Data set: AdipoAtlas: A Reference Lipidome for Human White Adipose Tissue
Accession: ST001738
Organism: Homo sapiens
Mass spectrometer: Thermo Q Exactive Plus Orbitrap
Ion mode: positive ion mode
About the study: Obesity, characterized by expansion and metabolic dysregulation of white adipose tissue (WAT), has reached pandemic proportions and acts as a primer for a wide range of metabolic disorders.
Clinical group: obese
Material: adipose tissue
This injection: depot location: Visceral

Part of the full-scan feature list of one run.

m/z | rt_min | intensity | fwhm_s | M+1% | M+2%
393.297 | 10.56 | 2.7e6 | 12 | 23 | 3
401.341 | 10.56 | 9.9e5 | 11 | - | -
214.095 | 10.57 | 1.0e6 | 13 | 10 | -
388.342 | 10.58 | 1.4e6 | 11 | - | -
409.271 | 10.59 | 5.3e5 | 9 | - | -
114.092 | 10.63 | 1.2e6 | 6 | - | -
125.986 | 10.64 | 1.1e6 | 7 | - | -
220.935 | 10.65 | 1.1e6 | 20 | - | -
374.282 | 10.66 | 8.8e5 | 8 | 23 | 8
359.311 | 10.66 | 5.4e5 | 8 | - | -
319.299 | 10.66 | 6.0e5 | 9 | 23 | -
358.308 | 10.68 | 2.3e6 | 9 | - | -
160.023 | 10.68 | 5.4e5 | 17 | - | -
159.011 | 10.70 | 1.0e6 | 3 | - | -
125.986 | 10.71 | 1.1e6 | 11 | 5 | -
177.055 | 10.72 | 1.6e6 | 143 | - | -
118.065 | 10.76 | 2.2e6 | 93 | - | -
141.000 | 10.78 | 4.0e6 | 32 | - | -
103.956 | 10.78 | 1.5e6 | 13 | - | -
223.096 | 10.78 | 7.4e5 | 17 | - | -
383.304 | 10.78 | 5.7e5 | 10 | - | -
397.271 | 10.79 | 1.3e6 | 12 | 24 | 7
325.310 | 10.79 | 1.2e6 | 9 | 21 | -
342.337 | 10.79 | 1.2e6 | 8 | 23 | -
449.285 | 10.79 | 5.8e5 | 9 | 22 | -
102.092 | 10.80 | 3.5e6 | 23 | - | -
350.305 | 10.80 | 6.7e5 | 10 | - | -
359.315 | 10.81 | 2.1e6 | 9 | 25 | -
376.342 | 10.81 | 1.2e6 | 9 | - | -
114.092 | 10.83 | 1.2e6 | 17 | - | -
146.980 | 10.85 | 4.6e6 | 3 | - | -
423.347 | 10.85 | 1.2e6 | 9 | 28 | -
149.023 | 10.86 | 1.7e6 | 23 | - | -
159.011 | 10.86 | 1.1e6 | 21 | - | -
214.084 | 10.87 | 9.1e5 | 10 | - | -
339.345 | 10.92 | 5.4e5 | 9 | 15 | -
226.951 | 10.95 | 2.2e6 | 27 | - | -
338.342 | 10.96 | 2.4e6 | 10 | - | -
214.084 | 10.98 | 9.4e5 | 16 | - | -
220.934 | 11.00 | 1.1e6 | 30 | - | -
100.076 | 11.02 | 6.0e6 | 5 | - | -
223.096 | 11.02 | 7.0e5 | 15 | - | -
141.000 | 11.05 | 3.5e6 | 3 | - | -
103.956 | 11.06 | 1.4e6 | 8 | - | -
214.095 | 11.07 | 9.9e5 | 19 | 10 | -
216.923 | 11.07 | 8.1e5 | 104 | - | -
149.023 | 11.08 | 1.5e6 | 7 | - | -
214.085 | 11.08 | 1.0e6 | 17 | - | -
629.098 | 11.08 | 5.7e5 | 13 | - | -
100.076 | 11.10 | 5.9e6 | 3 | - | -
159.011 | 11.10 | 1.1e6 | 4 | - | -
125.986 | 11.11 | 1.2e6 | 38 | - | -
614.423 | 11.11 | 6.2e5 | 15 | 110 | -
159.011 | 11.16 | 1.0e6 | 8 | - | -
214.084 | 11.17 | 1.1e6 | 15 | - | -
559.400 | 11.17 | 5.6e5 | 8 | 45 | -
100.076 | 11.19 | 6.2e6 | 6 | - | -
463.378 | 11.20 | 1.5e6 | 12 | - | -
223.096 | 11.20 | 7.7e5 | 7 | - | -
599.748 | 11.22 | 6.8e5 | 13 | 92 | -
312.326 | 11.22 | 6.0e5 | 11 | 24 | -
364.357 | 11.23 | 9.2e5 | 9 | 24 | -
149.023 | 11.23 | 1.6e6 | 10 | - | -
103.956 | 11.23 | 1.3e6 | 5 | - | -
585.407 | 11.24 | 5.4e5 | 15 | - | -
102.092 | 11.25 | 3.7e6 | 30 | - | -
324.326 | 11.27 | 8.9e5 | 11 | 27 | -
141.000 | 11.30 | 3.5e6 | 11 | - | -
214.084 | 11.30 | 9.2e5 | 8 | - | -
103.956 | 11.31 | 1.4e6 | 5 | - | -
214.095 | 11.31 | 8.8e5 | 20 | - | -
146.980 | 11.35 | 5.0e6 | 79 | - | -
103.956 | 11.36 | 1.3e6 | 3 | - | -
114.092 | 11.36 | 1.3e6 | 45 | - | -
433.331 | 11.36 | 5.9e5 | 9 | 30 | -
100.076 | 11.38 | 5.9e6 | 6 | - | -
141.000 | 11.42 | 3.4e6 | 4 | - | -
159.011 | 11.42 | 1.1e6 | 11 | - | -
214.084 | 11.42 | 8.7e5 | 5 | - | -
105.954 | 11.42 | 6.8e5 | 51 | - | -
236.071 | 11.42 | 5.7e5 | 31 | - | -
824.565 | 11.44 | 6.0e5 | 17 | 86 | -
226.951 | 11.47 | 2.5e6 | 53 | - | -
214.084 | 11.47 | 1.0e6 | 7 | - | -
159.011 | 11.49 | 1.2e6 | 10 | - | -
158.964 | 11.49 | 6.6e5 | 86 | - | -
102.092 | 11.49 | 2.4e6 | 3 | - | -
803.053 | 11.49 | 6.0e5 | 16 | - | -
103.956 | 11.50 | 1.4e6 | 10 | - | -
164.921 | 11.52 | 8.5e5 | 308 | - | -
802.552 | 11.53 | 6.0e5 | 13 | 50 | -
214.084 | 11.55 | 9.9e5 | 6 | - | -
373.331 | 11.55 | 7.5e5 | 10 | 30 | -
390.358 | 11.55 | 8.8e5 | 10 | 25 | -
395.313 | 11.56 | 1.3e6 | 9 | 25 | -
223.096 | 11.58 | 7.7e5 | 4 | - | -
125.986 | 11.59 | 1.1e6 | 2 | - | -
780.539 | 11.59 | 6.8e5 | 17 | 72 | -
356.909 | 11.59 | 6.0e5 | 105 | - | -
441.297 | 11.62 | 9.9e5 | 20 | - | -
